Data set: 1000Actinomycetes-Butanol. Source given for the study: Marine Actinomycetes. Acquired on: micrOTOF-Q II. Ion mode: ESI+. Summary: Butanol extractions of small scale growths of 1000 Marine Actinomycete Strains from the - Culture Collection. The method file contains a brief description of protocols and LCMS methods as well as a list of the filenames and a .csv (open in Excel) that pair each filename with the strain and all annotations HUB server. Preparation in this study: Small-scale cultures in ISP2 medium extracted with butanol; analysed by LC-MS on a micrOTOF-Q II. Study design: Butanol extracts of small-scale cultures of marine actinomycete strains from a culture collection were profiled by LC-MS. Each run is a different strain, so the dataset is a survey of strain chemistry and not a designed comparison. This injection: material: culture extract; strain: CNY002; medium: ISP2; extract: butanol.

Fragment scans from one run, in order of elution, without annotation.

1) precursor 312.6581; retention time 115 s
309.1814;12
304.1540;6
277.1357;7
274.1444;7
264.1658;7
263.1714;5
252.1295;9
251.1198;14
250.1195;100
248.1646;8
246.1469;5
222.1214;13
181.1035;10
180.0999;43

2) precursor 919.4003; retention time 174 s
790.0056;22
758.3443;30
757.3347;91
677.9744;20
603.3669;16
519.1136;27
357.0574;100

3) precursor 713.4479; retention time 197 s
713.4436;100
385.1803;1
371.1591;1

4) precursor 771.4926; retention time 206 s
771.4850;100
770.1202;4

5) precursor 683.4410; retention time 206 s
683.4330;100
597.3306;4

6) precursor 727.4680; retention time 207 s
727.4594;100
725.7736;4
725.4370;4
385.1827;3

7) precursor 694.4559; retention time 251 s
694.9541;68
694.4515;100

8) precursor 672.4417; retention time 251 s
672.9406;56
672.4364;100

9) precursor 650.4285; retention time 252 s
650.9236;74
650.4225;100

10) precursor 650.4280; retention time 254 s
650.4249;100
648.4752;4
647.4602;9

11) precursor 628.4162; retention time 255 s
628.9114;55
628.4085;100

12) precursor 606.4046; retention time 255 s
606.3979;100
604.4537;2

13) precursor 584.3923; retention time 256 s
584.3856;100
291.1567;3

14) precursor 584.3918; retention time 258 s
584.3846;100
359.2889;2
337.2851;3
324.2672;3
323.2724;3
291.1587;3

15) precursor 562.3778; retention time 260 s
562.3708;100
560.4011;5
559.4071;13
497.2976;4
496.2944;23
302.2182;4
301.2133;4

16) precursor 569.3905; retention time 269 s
569.3862;42
567.3621;12
369.3514;21
368.3536;58
331.1813;9
330.1796;18
329.1783;100
328.1688;10
327.1618;38
313.1830;9
311.2936;38
280.1969;18
279.1929;70
277.1753;33

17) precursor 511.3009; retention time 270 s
511.2956;100
481.2911;6
276.1193;4
275.1180;10

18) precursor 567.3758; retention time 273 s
567.3678;24
369.3520;2
368.3554;12
330.1818;3
329.1755;24
328.1651;19
327.1632;87
326.1519;2
313.1838;5
311.2961;9
279.1927;22
278.1822;20
277.1776;100

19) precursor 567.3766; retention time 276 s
567.3728;16
368.3529;15
329.1727;8
328.1657;11
327.1618;94
326.1522;2
313.1810;4
311.2943;4
279.1935;10
278.1810;17
277.1783;100

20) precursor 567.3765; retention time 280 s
567.3740;13
565.3096;7
369.3547;4
368.3540;13
363.2699;6
329.1709;8
328.1652;13
327.1628;66
313.1836;4
311.2970;6
279.1918;6
278.1794;20
277.1785;100
226.9523;4

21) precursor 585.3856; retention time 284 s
585.3787;92
583.3655;100
368.3540;5

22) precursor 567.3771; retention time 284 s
567.3705;11
368.3509;5
329.1744;15
328.1668;8
327.1630;49
313.1812;7
279.1933;13
278.1806;19
277.1782;100

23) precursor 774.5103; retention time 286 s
774.5029;100
772.5562;4
577.5103;6
195.0046;9

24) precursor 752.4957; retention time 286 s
752.4885;100
577.5236;3

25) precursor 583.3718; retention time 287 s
583.3673;100
415.1787;1
401.2025;1
369.3524;1
368.3552;1
343.1548;1
311.2953;1
277.1802;1

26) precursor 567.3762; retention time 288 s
567.3713;10
329.1747;10
328.1659;11
327.1617;46
313.1800;13
280.1971;3
279.1935;11
278.1800;21
277.1788;100
226.9500;4

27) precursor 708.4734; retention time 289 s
708.9659;83
708.4648;100

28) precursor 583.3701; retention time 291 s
583.3657;100
581.3394;2
415.1792;1
368.3588;1
277.1732;1

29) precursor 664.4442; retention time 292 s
664.9391;92
664.4373;100

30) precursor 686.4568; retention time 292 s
686.9547;84
686.4506;100
685.4272;4

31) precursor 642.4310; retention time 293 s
642.9272;72
642.4262;100

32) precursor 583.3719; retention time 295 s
583.3666;100
417.1891;1
415.1791;2
402.1991;1
401.1986;3
368.3557;1
329.1776;1
277.1792;1

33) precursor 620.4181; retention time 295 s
620.9141;67
620.4137;100
619.4954;1

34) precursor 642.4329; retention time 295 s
642.9272;69
642.4262;100

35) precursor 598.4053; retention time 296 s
598.4016;100
471.2305;1
355.2985;1
338.2724;1
337.2811;1

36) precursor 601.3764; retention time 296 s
599.4032;33
598.9027;94
598.4011;100

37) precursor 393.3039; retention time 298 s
393.3008;100
281.1707;10
149.0177;4

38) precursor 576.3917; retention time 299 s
576.8894;63
576.3876;100

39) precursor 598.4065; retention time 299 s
598.4012;100
471.2365;1
355.3014;2
338.2745;2
337.2841;4
323.2729;2

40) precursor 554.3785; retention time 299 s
554.8752;65
554.3755;100
553.3442;2

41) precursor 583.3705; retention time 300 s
583.3664;100
581.3595;2
481.2882;2
415.1756;1
402.2013;1
401.1993;9
369.3607;1
368.3568;4
311.2968;3

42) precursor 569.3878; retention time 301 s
567.3647;9
532.8615;3
532.3548;4
329.1638;3
328.1645;8
327.1632;34
313.1844;9
279.1871;3
278.1817;18
277.1797;100
226.9471;3

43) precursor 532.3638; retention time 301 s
532.8624;61
532.3610;100
531.3256;1

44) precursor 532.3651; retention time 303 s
532.8600;57
532.3591;100

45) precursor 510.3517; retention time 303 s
510.3469;100
507.3027;1

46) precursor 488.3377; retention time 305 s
488.3353;100
485.3800;2
377.1877;6
321.1287;3
265.0676;3

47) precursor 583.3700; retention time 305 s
583.3635;100
513.3223;2
482.2897;4
481.2823;3
403.1978;5
402.2004;12
401.1980;74
368.3531;8
311.2986;2

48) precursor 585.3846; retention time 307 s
585.3793;100
583.3646;57
401.1957;12
369.3559;6
368.3562;6
311.3036;3

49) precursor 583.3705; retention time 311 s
583.3671;100
401.2007;5
368.3584;9
311.2941;6

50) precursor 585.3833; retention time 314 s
585.3777;100
583.3653;45
401.1998;4
369.3543;3
368.3553;4

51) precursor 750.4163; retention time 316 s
750.4195;3
712.3809;14
711.3827;55
710.3811;55
709.3821;100
695.3495;5
694.3517;4
693.3488;12
653.3249;3
487.1844;2

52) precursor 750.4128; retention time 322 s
750.4081;3
712.3780;16
711.3810;67
710.3837;56
709.3813;100
696.3458;2
695.3483;6
694.3502;4
693.3527;10
653.3204;3

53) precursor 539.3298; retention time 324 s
539.3226;26
537.3393;4
499.2849;7
498.2827;29
497.2789;100
441.2173;7

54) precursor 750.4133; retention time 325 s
712.3785;15
711.3845;51
710.3813;43
709.3826;100
695.3469;5
694.3539;6
693.3548;16

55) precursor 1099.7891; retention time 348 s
571.3636;5
570.3648;14
569.3652;42
555.3856;8
554.3885;33
553.3879;100
314.1863;4
313.1810;30

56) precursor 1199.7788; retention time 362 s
1199.7686;100
1197.7638;2
921.5878;2

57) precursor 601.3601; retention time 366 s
601.3556;100
537.3958;3
329.1722;3

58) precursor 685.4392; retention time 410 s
685.4361;100

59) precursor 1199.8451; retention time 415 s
687.4445;3
686.4412;13
685.4374;28
539.3997;11
538.4012;33
537.3986;100

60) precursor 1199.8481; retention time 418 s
686.4387;12
685.4345;24
539.3951;7
538.3983;30
537.3940;100

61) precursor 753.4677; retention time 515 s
753.4616;100
226.9498;6

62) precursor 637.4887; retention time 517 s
637.4798;100
399.2746;4
398.2792;10
397.2725;55
347.2917;5
315.1788;5
314.1858;12
313.1812;56
226.9499;6
